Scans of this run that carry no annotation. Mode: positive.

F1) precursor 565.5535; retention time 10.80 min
    {281.293, 193}
    {282.277, 690}
    {283.280, 243}
    {299.304, 122}
    {309.330, 161}
    {310.308, 999}
    {311.313, 179}
    {327.339, 365}
    {503.241, 65}
    {563.332, 75}

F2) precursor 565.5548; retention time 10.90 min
    {264.049, 75}
    {281.296, 354}
    {282.277, 908}
    {283.280, 109}
    {299.307, 296}
    {310.309, 999}
    {311.312, 318}
    {327.331, 82}
    {328.332, 85}
    {563.367, 135}

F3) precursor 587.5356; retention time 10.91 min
    {95.083, 999}
    {139.076, 688}
    {158.090, 602}
    {179.070, 648}
    {179.102, 642}
    {253.108, 688}
    {333.960, 682}
    {399.187, 595}
    {527.172, 622}
    {558.001, 966}

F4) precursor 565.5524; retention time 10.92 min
    {281.296, 210}
    {282.278, 999}
    {283.280, 226}
    {299.300, 120}
    {309.328, 167}
    {310.309, 878}
    {311.321, 154}
    {327.336, 162}
    {561.877, 72}
    {563.382, 217}

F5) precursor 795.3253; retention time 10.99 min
    {134.997, 461}
    {241.983, 475}
    {245.034, 466}
    {305.249, 574}
    {320.179, 470}
    {361.231, 678}
    {362.314, 511}
    {418.761, 515}
    {479.248, 655}
    {705.328, 999}

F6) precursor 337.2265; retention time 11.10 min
    {107.086, 154}
    {121.100, 203}
    {123.116, 224}
    {147.119, 234}
    {149.132, 999}
    {181.123, 103}
    {207.095, 109}
    {257.224, 308}
    {285.216, 121}
    {303.229, 407}

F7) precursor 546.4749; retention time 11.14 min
    {96.084, 389}
    {131.035, 515}
    {149.147, 389}
    {163.075, 464}
    {207.089, 409}
    {254.210, 456}
    {305.138, 668}
    {390.339, 480}
    {528.481, 865}
    {529.479, 999}

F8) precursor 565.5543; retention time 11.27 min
    {281.294, 95}
    {282.279, 999}
    {283.280, 184}
    {299.306, 207}
    {300.310, 42}
    {309.329, 164}
    {310.311, 810}
    {311.313, 177}
    {327.336, 251}
    {565.555, 51}

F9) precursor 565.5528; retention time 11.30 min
    {281.294, 191}
    {282.278, 999}
    {283.279, 144}
    {299.304, 240}
    {300.307, 49}
    {309.324, 102}
    {310.309, 876}
    {311.312, 281}
    {312.319, 77}
    {327.336, 162}

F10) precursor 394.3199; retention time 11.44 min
    {108.040, 203}
    {167.071, 204}
    {174.019, 176}
    {236.156, 208}
    {249.101, 208}
    {250.176, 204}
    {336.221, 178}
    {350.208, 197}
    {359.032, 189}
    {392.311, 999}

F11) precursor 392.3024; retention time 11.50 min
    {168.879, 164}
    {225.041, 204}
    {227.203, 159}
    {244.177, 162}
    {250.180, 180}
    {259.166, 162}
    {279.261, 135}
    {322.182, 126}
    {350.201, 135}
    {390.301, 999}

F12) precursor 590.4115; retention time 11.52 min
    {121.065, 195}
    {133.084, 311}
    {147.079, 235}
    {247.208, 500}
    {248.213, 179}
    {291.230, 598}
    {310.319, 192}
    {573.394, 272}
    {587.548, 999}
    {588.550, 545}

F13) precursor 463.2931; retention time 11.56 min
    {166.082, 339}
    {211.024, 471}
    {213.021, 376}
    {225.042, 999}
    {227.025, 736}
    {281.054, 388}
    {299.062, 611}
    {300.052, 391}
    {325.269, 331}
    {420.185, 514}

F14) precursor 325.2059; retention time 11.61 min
    {112.079, 747}
    {121.100, 881}
    {124.079, 738}
    {124.119, 900}
    {175.137, 944}
    {193.050, 864}
    {249.167, 927}
    {262.160, 774}
    {270.228, 999}
    {278.141, 720}

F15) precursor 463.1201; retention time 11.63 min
    {167.053, 101}
    {223.063, 493}
    {225.044, 868}
    {226.045, 189}
    {281.051, 174}
    {283.033, 111}
    {285.010, 136}
    {299.061, 999}
    {300.063, 248}
    {301.058, 110}

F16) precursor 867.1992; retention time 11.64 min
    {147.104, 69}
    {553.951, 42}
    {554.009, 999}
    {555.012, 168}
    {686.089, 48}

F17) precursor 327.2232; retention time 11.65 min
    {109.065, 56}
    {150.087, 65}
    {175.090, 50}
    {189.128, 88}
    {213.085, 56}
    {252.178, 64}
    {261.131, 55}
    {285.216, 64}
    {310.313, 62}
    {325.212, 999}

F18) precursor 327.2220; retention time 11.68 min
    {161.060, 234}
    {162.091, 125}
    {189.166, 122}
    {190.024, 121}
    {192.097, 125}
    {193.198, 122}
    {231.139, 125}
    {237.118, 164}
    {282.322, 148}
    {325.214, 999}

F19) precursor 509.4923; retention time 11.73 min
    {133.085, 61}
    {226.214, 65}
    {253.265, 153}
    {254.248, 859}
    {255.251, 216}
    {271.276, 107}
    {281.291, 115}
    {282.278, 999}
    {283.282, 170}
    {299.306, 98}

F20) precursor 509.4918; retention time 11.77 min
    {133.087, 90}
    {253.262, 102}
    {254.247, 999}
    {255.250, 72}
    {271.274, 178}
    {281.291, 138}
    {282.279, 855}
    {283.281, 187}
    {299.301, 77}
    {310.308, 91}

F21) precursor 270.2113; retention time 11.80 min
    {140.104, 121}
    {167.063, 99}
    {167.115, 231}
    {168.104, 360}
    {172.083, 99}
    {195.142, 108}
    {207.148, 346}
    {225.158, 999}
    {226.149, 354}
    {227.124, 115}

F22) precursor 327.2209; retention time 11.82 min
    {115.003, 672}
    {171.079, 513}
    {196.082, 626}
    {218.146, 626}
    {226.096, 752}
    {252.150, 546}
    {268.176, 539}
    {270.281, 925}
    {280.145, 573}
    {325.219, 999}

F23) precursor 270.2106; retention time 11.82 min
    {126.091, 137}
    {140.104, 246}
    {167.117, 249}
    {168.099, 572}
    {169.085, 186}
    {207.148, 276}
    {224.129, 233}
    {225.157, 999}
    {226.158, 412}
    {227.147, 148}

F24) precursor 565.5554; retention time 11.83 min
    {281.290, 148}
    {282.279, 999}
    {283.280, 171}
    {299.310, 173}
    {309.324, 164}
    {310.311, 793}
    {311.314, 203}
    {327.340, 149}
    {562.404, 83}
    {563.387, 58}

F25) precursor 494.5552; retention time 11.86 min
    {193.116, 408}
    {195.100, 397}
    {210.116, 386}
    {233.035, 375}
    {242.284, 999}
    {247.014, 411}
    {256.096, 361}
    {270.313, 455}
    {284.143, 361}
    {492.459, 624}

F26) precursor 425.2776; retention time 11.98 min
    {109.100, 684}
    {113.098, 604}
    {155.020, 641}
    {195.099, 828}
    {237.104, 732}
    {270.174, 999}
    {298.163, 887}
    {315.127, 609}
    {333.128, 641}
    {389.221, 614}

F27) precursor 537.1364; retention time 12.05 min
    {225.046, 41}
    {281.298, 124}
    {282.279, 999}
    {283.280, 129}
    {285.011, 62}
    {299.060, 56}
    {299.302, 131}
    {485.311, 55}

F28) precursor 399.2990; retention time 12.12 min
    {99.046, 479}
    {143.013, 466}
    {150.140, 479}
    {152.114, 609}
    {209.078, 588}
    {235.203, 604}
    {291.175, 697}
    {336.227, 999}
    {340.281, 445}
    {397.288, 571}

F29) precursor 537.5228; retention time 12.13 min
    {281.293, 161}
    {282.279, 999}
    {283.280, 209}
    {299.306, 146}
    {300.304, 50}
    {485.316, 45}

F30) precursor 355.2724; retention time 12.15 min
    {111.045, 683}
    {121.062, 683}
    {147.121, 670}
    {161.131, 825}
    {163.157, 657}
    {235.107, 703}
    {292.210, 999}
    {307.163, 664}
    {312.185, 664}
    {339.270, 657}

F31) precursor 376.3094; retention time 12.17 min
    {99.049, 120}
    {109.081, 122}
    {133.100, 81}
    {193.084, 81}
    {199.175, 93}
    {201.060, 100}
    {223.018, 79}
    {317.161, 83}
    {374.247, 119}
    {374.301, 999}

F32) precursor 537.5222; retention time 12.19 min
    {281.293, 164}
    {282.279, 999}
    {283.283, 158}
    {299.305, 202}

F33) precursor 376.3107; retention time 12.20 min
    {109.102, 54}
    {374.250, 47}
    {374.301, 999}
    {376.316, 553}

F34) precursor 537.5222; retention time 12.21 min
    {281.294, 169}
    {282.278, 999}
    {283.281, 180}
    {299.304, 166}

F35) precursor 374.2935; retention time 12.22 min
    {97.067, 571}
    {101.064, 614}
    {123.082, 614}
    {168.128, 999}
    {181.088, 664}
    {187.113, 695}
    {271.204, 769}
    {277.038, 670}
    {278.030, 614}
    {356.298, 627}

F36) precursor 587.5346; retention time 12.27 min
    {124.085, 879}
    {151.145, 999}
    {177.108, 532}
    {184.065, 552}
    {189.126, 658}
    {197.080, 658}
    {236.161, 572}
    {387.069, 578}
    {585.486, 673}
    {585.522, 939}

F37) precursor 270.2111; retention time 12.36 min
    {98.059, 67}
    {126.089, 66}
    {140.109, 151}
    {167.118, 134}
    {168.102, 407}
    {207.149, 237}
    {208.147, 67}
    {225.159, 999}
    {226.144, 135}
    {226.164, 152}

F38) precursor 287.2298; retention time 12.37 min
    {107.087, 362}
    {109.068, 370}
    {123.113, 343}
    {161.098, 478}
    {165.126, 999}
    {167.119, 338}
    {175.110, 336}
    {179.143, 326}
    {225.157, 516}
    {226.140, 501}

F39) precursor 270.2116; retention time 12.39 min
    {98.061, 172}
    {140.107, 247}
    {167.117, 144}
    {168.102, 507}
    {169.084, 116}
    {179.112, 118}
    {207.149, 175}
    {224.132, 77}
    {225.160, 999}
    {226.154, 141}

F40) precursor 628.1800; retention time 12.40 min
    {223.065, 383}
    {225.043, 270}
    {285.007, 322}
    {286.008, 138}
    {299.062, 509}
    {300.062, 146}
    {355.069, 999}
    {356.071, 250}
    {357.068, 130}
    {359.030, 172}

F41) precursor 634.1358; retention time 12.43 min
    {225.062, 684}
    {287.007, 547}
    {299.060, 483}
    {300.062, 587}
    {301.059, 999}
    {355.071, 564}
    {356.070, 720}
    {357.066, 889}
    {358.063, 543}
    {361.024, 539}

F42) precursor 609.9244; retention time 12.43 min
    {117.093, 247}
    {186.123, 188}
    {239.095, 206}
    {255.152, 154}
    {291.217, 150}
    {299.059, 479}
    {355.069, 999}
    {356.075, 217}
    {371.104, 221}
    {372.095, 187}

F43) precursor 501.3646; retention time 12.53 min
    {147.044, 762}
    {209.111, 889}
    {226.994, 999}
    {281.244, 821}
    {303.086, 864}
    {314.990, 889}
    {380.256, 957}
    {437.271, 762}
    {440.233, 812}
    {443.172, 965}

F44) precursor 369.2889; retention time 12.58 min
    {116.052, 53}
    {163.109, 62}
    {181.081, 74}
    {196.865, 55}
    {210.084, 62}
    {216.147, 53}
    {237.112, 74}
    {283.131, 55}
    {311.164, 59}
    {369.294, 999}

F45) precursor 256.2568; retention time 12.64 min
    {102.090, 956}
    {126.029, 387}
    {137.062, 275}
    {140.106, 343}
    {154.084, 492}
    {155.070, 374}
    {197.122, 266}
    {210.112, 999}
    {212.128, 971}
    {213.124, 640}

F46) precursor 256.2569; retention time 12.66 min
    {100.124, 553}
    {112.083, 561}
    {124.078, 592}
    {155.069, 849}
    {155.120, 529}
    {182.077, 438}
    {200.200, 565}
    {210.115, 734}
    {211.117, 438}
    {212.131, 999}

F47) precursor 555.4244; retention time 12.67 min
    {136.062, 999}
    {137.071, 70}
    {204.122, 147}
    {209.189, 82}
    {293.161, 61}
    {335.298, 93}
    {336.292, 56}
    {470.350, 57}
    {487.374, 431}
    {488.377, 201}

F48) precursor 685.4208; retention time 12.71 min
    {95.088, 511}
    {209.080, 999}
    {353.205, 540}
    {439.208, 701}
    {496.266, 928}
    {497.278, 890}
    {553.336, 687}
    {610.413, 535}
    {682.274, 502}
    {683.645, 578}

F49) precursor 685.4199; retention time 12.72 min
    {149.135, 947}
    {197.079, 768}
    {209.010, 652}
    {324.114, 657}
    {385.184, 694}
    {496.273, 873}
    {497.266, 999}
    {682.270, 825}
    {683.322, 852}
    {683.444, 726}

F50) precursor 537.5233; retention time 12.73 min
    {281.294, 172}
    {282.277, 999}
    {283.281, 252}
    {299.306, 184}
    {310.318, 40}

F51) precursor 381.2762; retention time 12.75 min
    {180.102, 244}
    {182.113, 149}
    {206.110, 240}
    {232.166, 143}
    {234.130, 224}
    {279.174, 208}
    {291.173, 999}
    {292.179, 159}
    {336.228, 800}
    {337.228, 291}

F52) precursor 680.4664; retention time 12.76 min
    {439.204, 277}
    {495.266, 998}
    {496.268, 346}
    {551.327, 999}
    {552.337, 368}
    {607.395, 706}
    {608.399, 563}
    {663.457, 576}
    {664.459, 320}
    {665.481, 90}

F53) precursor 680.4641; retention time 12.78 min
    {439.200, 244}
    {495.266, 999}
    {496.272, 436}
    {551.329, 922}
    {552.335, 478}
    {553.333, 172}
    {607.393, 972}
    {608.399, 407}
    {663.452, 542}
    {664.460, 175}

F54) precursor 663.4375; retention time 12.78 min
    {136.061, 98}
    {439.206, 166}
    {495.268, 999}
    {496.269, 351}
    {551.325, 679}
    {552.340, 231}
    {607.391, 198}
    {608.389, 78}
    {658.208, 87}
    {663.443, 91}

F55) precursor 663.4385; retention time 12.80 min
    {376.321, 105}
    {383.136, 166}
    {439.199, 202}
    {495.263, 999}
    {496.280, 175}
    {497.277, 103}
    {551.322, 482}
    {552.329, 256}
    {607.388, 338}
    {608.396, 250}

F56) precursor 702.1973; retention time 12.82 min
    {223.064, 484}
    {225.039, 330}
    {285.008, 448}
    {299.062, 533}
    {300.065, 386}
    {355.069, 999}
    {359.029, 546}
    {371.100, 274}
    {429.090, 399}
    {685.441, 239}

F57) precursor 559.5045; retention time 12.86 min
    {136.065, 999}
    {137.067, 478}
    {165.090, 610}
    {225.041, 584}
    {229.043, 495}
    {245.124, 440}
    {309.172, 614}
    {488.378, 436}
    {515.334, 542}
    {557.484, 686}

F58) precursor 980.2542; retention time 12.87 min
    {167.054, 378}
    {239.096, 987}
    {299.060, 999}
    {300.064, 227}
    {355.069, 695}
    {359.025, 683}
    {415.036, 247}
    {429.087, 758}
    {430.090, 346}
    {431.083, 218}

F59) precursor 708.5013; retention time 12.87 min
    {223.066, 453}
    {224.066, 547}
    {225.059, 493}
    {300.067, 577}
    {301.061, 455}
    {356.073, 590}
    {357.065, 999}
    {358.072, 516}
    {359.059, 556}
    {361.020, 521}

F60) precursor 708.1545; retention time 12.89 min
    {224.065, 204}
    {299.064, 240}
    {355.065, 297}
    {356.068, 330}
    {357.068, 531}
    {358.066, 376}
    {361.024, 299}
    {373.098, 265}
    {432.084, 258}
    {708.164, 999}

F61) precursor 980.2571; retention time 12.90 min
    {167.054, 258}
    {225.043, 374}
    {239.093, 736}
    {281.051, 264}
    {299.060, 999}
    {355.069, 549}
    {359.027, 483}
    {429.089, 656}
    {430.095, 230}
    {503.103, 365}

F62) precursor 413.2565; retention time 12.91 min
    {123.051, 86}
    {123.079, 83}
    {189.016, 558}
    {190.019, 126}
    {209.070, 142}
    {253.181, 96}
    {269.130, 85}
    {301.141, 999}
    {302.144, 139}
    {365.226, 90}

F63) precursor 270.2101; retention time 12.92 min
    {98.060, 99}
    {140.108, 244}
    {167.116, 106}
    {168.102, 334}
    {169.084, 59}
    {169.113, 51}
    {179.121, 69}
    {207.149, 232}
    {225.160, 999}
    {226.152, 211}

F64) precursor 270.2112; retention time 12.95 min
    {98.061, 100}
    {140.108, 165}
    {167.116, 136}
    {168.103, 381}
    {169.087, 80}
    {175.156, 47}
    {207.149, 245}
    {225.160, 999}
    {226.164, 207}
    {270.214, 109}

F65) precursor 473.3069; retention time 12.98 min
    {97.069, 67}
    {249.068, 352}
    {305.127, 701}
    {361.191, 999}
    {362.195, 193}
    {363.193, 71}
    {413.264, 184}
    {417.253, 131}
    {418.252, 90}
    {471.366, 69}

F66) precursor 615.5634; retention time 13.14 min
    {191.071, 375}
    {214.983, 366}
    {217.105, 451}
    {237.110, 353}
    {301.060, 379}
    {357.140, 366}
    {453.191, 369}
    {559.522, 999}
    {613.424, 434}
    {613.470, 418}

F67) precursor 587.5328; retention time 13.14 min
    {177.091, 527}
    {182.063, 325}
    {205.082, 333}
    {217.098, 354}
    {252.111, 477}
    {311.137, 358}
    {338.295, 403}
    {459.234, 382}
    {584.288, 641}
    {585.497, 999}

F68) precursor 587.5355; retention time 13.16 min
    {137.058, 999}
    {223.094, 536}
    {283.111, 920}
    {287.157, 682}
    {335.183, 579}
    {350.058, 603}
    {440.172, 615}
    {529.461, 804}
    {584.277, 841}
    {585.433, 810}

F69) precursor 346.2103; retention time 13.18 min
    {111.077, 42}
    {113.063, 41}
    {123.077, 49}
    {134.109, 49}
    {177.130, 65}
    {264.140, 999}
    {265.147, 146}
    {266.135, 75}
    {275.143, 44}
    {291.123, 47}

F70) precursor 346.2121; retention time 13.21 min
    {159.081, 66}
    {181.130, 71}
    {219.093, 65}
    {229.050, 105}
    {235.068, 58}
    {264.140, 999}
    {265.144, 205}
    {266.146, 80}
    {267.144, 59}
    {344.170, 67}

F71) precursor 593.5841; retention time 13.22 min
    {132.037, 56}
    {151.145, 51}
    {309.327, 248}
    {310.309, 999}
    {311.312, 251}
    {327.338, 432}
    {328.363, 83}
    {525.404, 53}
    {591.375, 56}
    {591.496, 60}

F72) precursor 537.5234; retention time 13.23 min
    {239.087, 50}
    {254.247, 87}
    {280.262, 49}
    {281.295, 146}
    {282.279, 999}
    {283.278, 238}
    {295.147, 42}
    {299.075, 45}
    {299.301, 200}
    {310.311, 47}

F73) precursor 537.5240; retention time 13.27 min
    {111.077, 67}
    {254.248, 57}
    {281.296, 164}
    {282.279, 999}
    {283.281, 247}
    {284.284, 51}
    {299.306, 127}
    {310.315, 80}

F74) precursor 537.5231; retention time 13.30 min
    {123.042, 53}
    {281.297, 201}
    {282.276, 999}
    {283.282, 257}
    {299.306, 116}

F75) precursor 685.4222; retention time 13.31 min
    {97.101, 668}
    {207.110, 738}
    {223.059, 840}
    {237.108, 827}
    {267.126, 649}
    {403.063, 668}
    {429.090, 808}
    {682.130, 649}
    {682.275, 999}
    {683.572, 713}

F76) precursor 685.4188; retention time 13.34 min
    {117.091, 805}
    {239.161, 684}
    {249.213, 771}
    {327.071, 811}
    {496.267, 905}
    {552.316, 999}
    {608.392, 892}
    {642.548, 711}
    {682.275, 657}
    {683.165, 724}

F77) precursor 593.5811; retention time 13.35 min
    {132.993, 41}
    {237.113, 44}
    {282.277, 72}
    {309.329, 149}
    {310.310, 999}
    {311.313, 311}
    {327.334, 264}
    {328.339, 100}
    {338.338, 60}

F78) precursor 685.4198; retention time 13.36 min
    {225.047, 318}
    {237.109, 254}
    {441.223, 291}
    {496.264, 999}
    {497.271, 472}
    {552.339, 444}
    {553.336, 630}
    {608.391, 380}
    {609.388, 303}
    {665.452, 264}

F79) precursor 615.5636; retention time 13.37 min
    {193.082, 312}
    {247.203, 203}
    {261.136, 217}
    {293.163, 243}
    {295.128, 212}
    {308.328, 238}
    {499.255, 305}
    {559.517, 999}
    {613.522, 377}
    {613.558, 415}

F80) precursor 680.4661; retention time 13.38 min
    {439.210, 111}
    {495.265, 878}
    {496.270, 359}
    {551.326, 999}
    {552.328, 311}
    {607.388, 975}
    {608.397, 308}
    {609.397, 127}
    {663.453, 430}
    {664.453, 217}

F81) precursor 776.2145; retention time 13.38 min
    {223.061, 326}
    {225.042, 340}
    {285.011, 227}
    {299.062, 785}
    {355.069, 999}
    {356.071, 509}
    {357.066, 229}
    {359.026, 501}
    {371.100, 406}
    {429.088, 422}

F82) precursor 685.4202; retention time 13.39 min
    {253.107, 458}
    {440.206, 368}
    {495.267, 548}
    {496.271, 955}
    {497.266, 999}
    {552.334, 512}
    {553.333, 861}
    {608.391, 582}
    {609.395, 784}
    {665.456, 717}

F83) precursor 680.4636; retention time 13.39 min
    {439.204, 210}
    {495.266, 999}
    {496.269, 300}
    {497.271, 115}
    {551.330, 858}
    {552.331, 332}
    {607.392, 779}
    {608.396, 253}
    {663.453, 474}
    {664.456, 139}

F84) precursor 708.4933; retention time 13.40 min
    {439.204, 170}
    {495.270, 999}
    {496.269, 221}
    {551.326, 776}
    {552.331, 241}
    {607.392, 667}
    {608.395, 373}
    {663.450, 747}
    {664.452, 153}
    {665.459, 137}

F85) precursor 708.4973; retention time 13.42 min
    {495.266, 799}
    {496.270, 250}
    {551.330, 999}
    {552.335, 299}
    {607.390, 831}
    {608.396, 246}
    {609.400, 88}
    {663.452, 565}
    {664.455, 390}
    {665.464, 78}

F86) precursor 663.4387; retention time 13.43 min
    {383.143, 104}
    {439.202, 324}
    {440.206, 85}
    {495.264, 999}
    {496.272, 310}
    {497.272, 62}
    {551.329, 647}
    {552.330, 218}
    {607.393, 283}
    {608.400, 115}

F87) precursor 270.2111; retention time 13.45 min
    {98.062, 89}
    {126.091, 90}
    {140.106, 116}
    {167.118, 155}
    {168.101, 417}
    {169.102, 55}
    {179.120, 52}
    {207.146, 160}
    {225.158, 999}
    {226.141, 124}

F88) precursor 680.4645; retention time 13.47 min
    {439.201, 243}
    {440.205, 84}
    {495.266, 881}
    {496.267, 268}
    {551.327, 999}
    {552.330, 327}
    {607.390, 799}
    {608.395, 287}
    {663.452, 477}
    {664.457, 197}

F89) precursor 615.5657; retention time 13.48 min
    {165.151, 262}
    {197.193, 253}
    {206.084, 284}
    {209.083, 365}
    {209.133, 309}
    {222.113, 242}
    {267.159, 242}
    {411.015, 253}
    {507.456, 295}
    {559.526, 999}

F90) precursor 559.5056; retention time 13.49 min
    {121.059, 739}
    {187.111, 973}
    {191.144, 773}
    {215.113, 747}
    {227.052, 999}
    {309.158, 764}
    {337.163, 930}
    {497.420, 782}
    {515.451, 712}
    {557.341, 721}

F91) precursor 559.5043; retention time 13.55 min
    {124.074, 710}
    {186.104, 947}
    {217.107, 867}
    {223.065, 903}
    {240.118, 876}
    {296.157, 719}
    {319.275, 788}
    {325.323, 999}
    {441.303, 719}
    {503.421, 911}

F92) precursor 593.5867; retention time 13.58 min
    {282.274, 46}
    {309.325, 151}
    {310.312, 999}
    {311.312, 222}
    {327.335, 268}
    {328.341, 72}

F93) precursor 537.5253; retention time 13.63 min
    {102.128, 45}
    {251.131, 42}
    {254.253, 58}
    {281.296, 95}
    {282.237, 55}
    {282.279, 999}
    {283.284, 138}
    {293.179, 42}
    {299.304, 106}
    {310.315, 52}

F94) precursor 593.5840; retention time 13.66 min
    {309.325, 215}
    {310.309, 999}
    {311.313, 230}
    {327.334, 241}
    {328.343, 67}

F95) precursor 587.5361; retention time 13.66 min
    {121.100, 845}
    {217.105, 736}
    {238.200, 711}
    {263.124, 634}
    {395.978, 589}
    {407.263, 666}
    {501.458, 775}
    {529.248, 672}
    {585.451, 999}
    {585.520, 672}

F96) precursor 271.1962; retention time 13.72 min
    {98.060, 91}
    {140.106, 173}
    {167.117, 290}
    {168.102, 315}
    {169.081, 65}
    {207.149, 196}
    {225.158, 999}
    {226.143, 141}

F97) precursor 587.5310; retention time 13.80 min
    {119.035, 382}
    {123.040, 341}
    {123.086, 324}
    {153.096, 392}
    {299.196, 920}
    {300.199, 822}
    {451.374, 685}
    {525.391, 999}
    {526.397, 317}
    {528.431, 378}

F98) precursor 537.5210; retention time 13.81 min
    {102.131, 82}
    {122.034, 78}
    {254.242, 84}
    {281.296, 114}
    {282.277, 999}
    {283.024, 97}
    {283.280, 139}
    {299.301, 205}
    {300.294, 76}
    {418.197, 88}

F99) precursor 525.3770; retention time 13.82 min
    {239.088, 63}
    {268.261, 77}
    {271.162, 77}
    {282.278, 108}
    {296.300, 49}
    {298.784, 46}
    {299.193, 999}
    {300.195, 227}
    {469.205, 68}
    {522.590, 76}

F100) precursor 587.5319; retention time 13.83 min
    {113.096, 226}
    {151.032, 208}
    {219.107, 206}
    {271.168, 264}
    {299.195, 999}
    {300.196, 490}
    {445.363, 228}
    {525.390, 463}
    {526.392, 298}
    {585.533, 330}

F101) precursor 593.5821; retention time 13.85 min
    {123.041, 62}
    {127.035, 52}
    {299.193, 138}
    {309.322, 206}
    {310.309, 999}
    {311.315, 159}
    {312.315, 78}
    {327.338, 233}
    {525.380, 53}
    {576.592, 58}

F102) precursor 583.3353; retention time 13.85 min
    {101.067, 53}
    {164.118, 43}
    {271.158, 141}
    {299.195, 999}
    {299.297, 49}
    {300.202, 153}
    {305.083, 41}
    {311.322, 52}
    {525.383, 375}
    {526.390, 106}

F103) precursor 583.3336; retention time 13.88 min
    {271.160, 62}
    {299.192, 999}
    {299.299, 51}
    {300.196, 198}
    {302.237, 51}
    {386.354, 59}
    {525.208, 49}
    {525.380, 340}
    {526.388, 105}
    {581.355, 65}

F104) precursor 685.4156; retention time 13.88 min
    {225.043, 464}
    {237.107, 307}
    {285.006, 475}
    {299.064, 404}
    {303.019, 359}
    {355.071, 336}
    {359.029, 999}
    {559.509, 512}
    {627.520, 299}
    {628.541, 299}

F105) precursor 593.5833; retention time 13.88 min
    {299.196, 150}
    {309.325, 164}
    {310.308, 999}
    {311.315, 173}
    {327.335, 76}
    {328.341, 65}
    {525.384, 71}
    {530.456, 43}

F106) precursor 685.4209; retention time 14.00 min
    {106.965, 716}
    {223.068, 716}
    {229.049, 802}
    {250.120, 747}
    {359.034, 889}
    {368.113, 739}
    {368.993, 889}
    {379.266, 716}
    {497.272, 724}
    {616.589, 999}

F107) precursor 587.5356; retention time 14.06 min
    {175.027, 397}
    {176.061, 338}
    {176.879, 439}
    {256.958, 456}
    {290.943, 332}
    {291.033, 345}
    {321.238, 325}
    {529.402, 361}
    {585.440, 482}
    {585.524, 999}

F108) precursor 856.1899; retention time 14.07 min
    {216.920, 349}
    {223.064, 373}
    {299.060, 469}
    {355.070, 850}
    {356.069, 805}
    {357.068, 999}
    {358.063, 652}
    {361.030, 622}
    {371.106, 400}
    {431.097, 398}

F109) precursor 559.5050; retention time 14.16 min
    {101.072, 72}
    {131.010, 98}
    {158.962, 452}
    {197.083, 72}
    {216.921, 728}
    {217.927, 144}
    {218.922, 154}
    {226.949, 999}
    {251.034, 88}
    {557.435, 592}

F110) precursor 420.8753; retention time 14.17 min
    {158.966, 490}
    {216.923, 999}
    {216.963, 74}
    {218.921, 284}
    {221.003, 72}
    {226.950, 397}
    {226.990, 81}
    {237.109, 91}
    {304.198, 97}
    {419.306, 135}

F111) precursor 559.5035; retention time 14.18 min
    {148.937, 55}
    {158.963, 581}
    {159.023, 48}
    {216.922, 639}
    {217.929, 50}
    {218.919, 355}
    {226.952, 999}
    {437.213, 49}
    {557.442, 608}
    {557.492, 90}

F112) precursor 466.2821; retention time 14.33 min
    {135.117, 43}
    {233.224, 57}
    {294.277, 223}
    {295.278, 47}
    {325.272, 999}
    {326.278, 118}

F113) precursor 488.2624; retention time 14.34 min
    {97.066, 62}
    {195.003, 228}
    {325.273, 256}
    {326.286, 79}
    {365.258, 56}
    {427.213, 101}
    {444.349, 256}
    {445.230, 999}
    {445.350, 91}
    {446.240, 126}

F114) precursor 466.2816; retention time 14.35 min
    {216.061, 58}
    {294.278, 239}
    {325.273, 999}
    {326.277, 172}
    {464.251, 41}

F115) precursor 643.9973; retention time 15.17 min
    {250.032, 60}
    {322.947, 55}
    {379.129, 89}
    {389.112, 52}
    {434.720, 56}
    {439.974, 53}
    {455.280, 63}
    {472.770, 58}
    {633.887, 69}
    {644.006, 999}

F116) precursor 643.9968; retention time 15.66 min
    {286.967, 392}
    {308.901, 439}
    {373.963, 420}
    {377.996, 597}
    {383.815, 378}
    {472.802, 439}
    {492.351, 607}
    {532.681, 453}
    {602.021, 999}
    {639.953, 397}

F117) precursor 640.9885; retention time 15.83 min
    {103.004, 372}
    {107.050, 426}
    {256.952, 411}
    {431.446, 504}
    {442.811, 465}
    {520.455, 519}
    {553.862, 441}
    {602.028, 999}
    {602.200, 372}
    {603.043, 666}

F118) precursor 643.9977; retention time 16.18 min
    {152.054, 539}
    {293.909, 424}
    {296.781, 521}
    {333.737, 424}
    {416.023, 454}
    {438.715, 551}
    {510.716, 424}
    {566.848, 793}
    {602.023, 999}
    {605.369, 424}

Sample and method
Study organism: Colostethus panamansis
Mass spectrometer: maXis
This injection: setting: dorsal skin; extract: ethyl acetate; medium: R2A broth
Title: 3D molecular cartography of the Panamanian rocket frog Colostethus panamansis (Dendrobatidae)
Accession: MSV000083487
